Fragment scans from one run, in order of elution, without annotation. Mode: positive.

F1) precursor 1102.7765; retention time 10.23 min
strong (>30%): 309.2798 283.2641
medium (5-30%): 310.2830 284.2676 133.0864
weak (<5%): 1102.7769 311.2880 307.2633 265.2534 177.1130 89.0599

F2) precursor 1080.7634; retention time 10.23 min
strong (>30%): 309.2799 283.2641
medium (5-30%): 310.2835 307.2644 284.2677 133.0867
weak (<5%): 1080.7581 311.2882 265.2528 177.1134

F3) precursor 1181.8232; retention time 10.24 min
strong (>30%): 309.2797
medium (5-30%): 310.2834 283.2649 133.0866
weak (<5%): 1181.8215 1180.3008 1179.8022 311.2881 177.1130

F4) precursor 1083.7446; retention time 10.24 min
strong (>30%): 309.2799 283.2642
medium (5-30%): 1083.7415 1082.2351 1081.7402 1081.2607 1080.7615 310.2832 284.2679 133.0863
weak (<5%): 1080.2603 311.2891 307.2638 265.2544 177.1136

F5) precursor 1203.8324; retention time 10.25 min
strong (>30%): 309.2798
medium (5-30%): 310.2836 283.2646 133.0862
weak (<5%): 1203.8331 353.3062 311.2885 265.2546

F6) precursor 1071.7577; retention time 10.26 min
strong (>30%): 309.2803
medium (5-30%): 1070.2352 310.2836 307.2651 283.2649 133.0865
weak (<5%): 1071.7516 1069.7319 311.2894 284.2686 265.2540

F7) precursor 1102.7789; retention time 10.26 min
strong (>30%): 309.2801 283.2646
medium (5-30%): 1102.7745 310.2835 284.2676 133.0870
weak (<5%): 311.2894 307.2651 177.1132 89.0604

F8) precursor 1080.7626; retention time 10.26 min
strong (>30%): 309.2803 283.2645
medium (5-30%): 310.2835 284.2670 133.0862
weak (<5%): 1080.7574 307.2636 265.2540

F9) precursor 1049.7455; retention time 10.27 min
strong (>30%): 309.2802
medium (5-30%): 1048.2216 1047.7178 310.2839 307.2642 283.2642 265.2543 133.0866
weak (<5%): 1049.7433 311.2895 284.2684

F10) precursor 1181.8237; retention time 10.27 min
strong (>30%): 309.2802
medium (5-30%): 1181.8207 310.2835 283.2648 133.0871
weak (<5%): 1180.2996 1179.8014 353.3065 311.2892

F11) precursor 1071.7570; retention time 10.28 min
strong (>30%): 309.2804
medium (5-30%): 1070.2355 1069.7329 310.2836 307.2642 283.2652 133.0869
weak (<5%): 1071.7550 311.2892 284.2693 265.2538

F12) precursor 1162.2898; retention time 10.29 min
strong (>30%): 309.2804
medium (5-30%): 1162.2891 1160.3147 1159.8079 1159.3075 310.2839 283.2646
weak (<5%): 1158.7903 311.2875 265.2537 133.0866

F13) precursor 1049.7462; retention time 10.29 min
strong (>30%): 309.2805
medium (5-30%): 1048.2239 1047.7202 310.2836 307.2647 283.2648 133.0866
weak (<5%): 311.2887 284.2684 265.2540

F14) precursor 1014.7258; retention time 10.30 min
strong (>30%): 309.2805 283.2649
medium (5-30%): 310.2842 307.2649 284.2672 133.0864
weak (<5%): 1014.7225 311.2880 281.2503 265.2549

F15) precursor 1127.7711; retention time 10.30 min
strong (>30%): 309.2803 283.2647
medium (5-30%): 1127.7690 1125.2894 1124.7853 1124.2928 310.2837 284.2679 133.0869
weak (<5%): 1126.2682 1125.7759 353.3060 311.2884 265.2536

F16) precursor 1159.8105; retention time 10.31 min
strong (>30%): 309.2804
medium (5-30%): 1159.8086 310.2838 283.2652 133.0866
weak (<5%): 1158.2882

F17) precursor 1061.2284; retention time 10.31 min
strong (>30%): 309.2808 283.2653
medium (5-30%): 1061.2290 1059.7244 310.2838 284.2677 133.0864
weak (<5%): 1059.2485 1058.7469 1058.2435 311.2899 307.2647 265.2529

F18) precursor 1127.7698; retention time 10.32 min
strong (>30%): 309.2805 283.2648
medium (5-30%): 1127.7698 1124.7860 1124.2883 310.2840 284.2684 133.0863
weak (<5%): 1126.2606 1125.7821 1125.2887 311.2878 265.2547

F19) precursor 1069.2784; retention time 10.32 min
strong (>30%): 309.2803
medium (5-30%): 310.2837 307.2645 284.2675 283.2647 133.0871
weak (<5%): 311.2884 265.2536

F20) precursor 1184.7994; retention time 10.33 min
strong (>30%): 309.2806
medium (5-30%): 1184.8044 1182.3214 1181.8223 1181.3208 310.2843 283.2655 133.0869
weak (<5%): 1182.8182 353.3078 311.2888 284.2687

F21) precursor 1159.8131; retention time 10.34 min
strong (>30%): 309.2802
medium (5-30%): 310.2838 283.2649 133.0867
weak (<5%): 1159.8105 1158.2917 311.2881 265.2542

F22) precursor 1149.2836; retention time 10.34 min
strong (>30%): 309.2804 283.2648
medium (5-30%): 1149.2809 1146.8015 310.2842 284.2684 133.0867
weak (<5%): 1147.2997 1146.2935 265.2544 177.1135

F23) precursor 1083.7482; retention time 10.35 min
strong (>30%): 309.2805 283.2649
medium (5-30%): 1083.7438 1082.2344 1081.7406 1081.2640 1080.7594 310.2845 284.2680 133.0864
weak (<5%): 1080.2609 307.2658 265.2536

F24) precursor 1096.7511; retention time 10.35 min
strong (>30%): 309.2807
medium (5-30%): 1096.7522 1095.2439 1094.7466 1093.7668 1093.2666 310.2841 283.2646 133.0869
weak (<5%): 1094.2714 311.2894 307.2650 284.2686 265.2537

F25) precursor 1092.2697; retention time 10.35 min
strong (>30%): 309.2805
medium (5-30%): 310.2841 283.2656
weak (<5%): 311.2897 307.2651 284.2684 265.2542 133.0866

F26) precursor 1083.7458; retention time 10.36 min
strong (>30%): 309.2806 283.2649
medium (5-30%): 1083.7437 1082.2344 1081.7356 1080.7650 310.2843 284.2686
weak (<5%): 1081.2672 1080.2625 311.2899 307.2641 265.2532 133.0876 89.0598

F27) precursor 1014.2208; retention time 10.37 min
strong (>30%): 309.2804 283.2648
medium (5-30%): 310.2841 307.2637 284.2691 265.2543
weak (<5%): 1014.2209 311.2892 281.2504 177.1135 133.0870 89.0602

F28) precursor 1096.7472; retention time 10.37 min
strong (>30%): 309.2806
medium (5-30%): 1096.7516 1095.2465 1094.7457 1093.7688 310.2847 283.2654
weak (<5%): 1094.2719 1093.2571 311.2878 307.2655 284.2682 265.2541 133.0865

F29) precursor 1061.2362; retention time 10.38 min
strong (>30%): 309.2806 283.2651
medium (5-30%): 1061.2308 1059.7200 310.2841 307.2651 284.2684 133.0868
weak (<5%): 1058.7483 1058.2504 311.2909 265.2549

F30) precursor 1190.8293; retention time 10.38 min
strong (>30%): 309.2806 283.2653
medium (5-30%): 1190.8293 310.2841 284.2687 133.0867
weak (<5%): 177.1136 89.0600

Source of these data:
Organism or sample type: Leptospira
Mass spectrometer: maXis
Study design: Leptospira were grown in two media, EMJH and a minimal medium (MM), and extracted at different culture volumes to optimize extraction. Metabolite profiles are compared across media and volumes, with blank injections as controls.
Extract: 20 mL culture volume extracted
Medium: minimal medium (MM)
Method: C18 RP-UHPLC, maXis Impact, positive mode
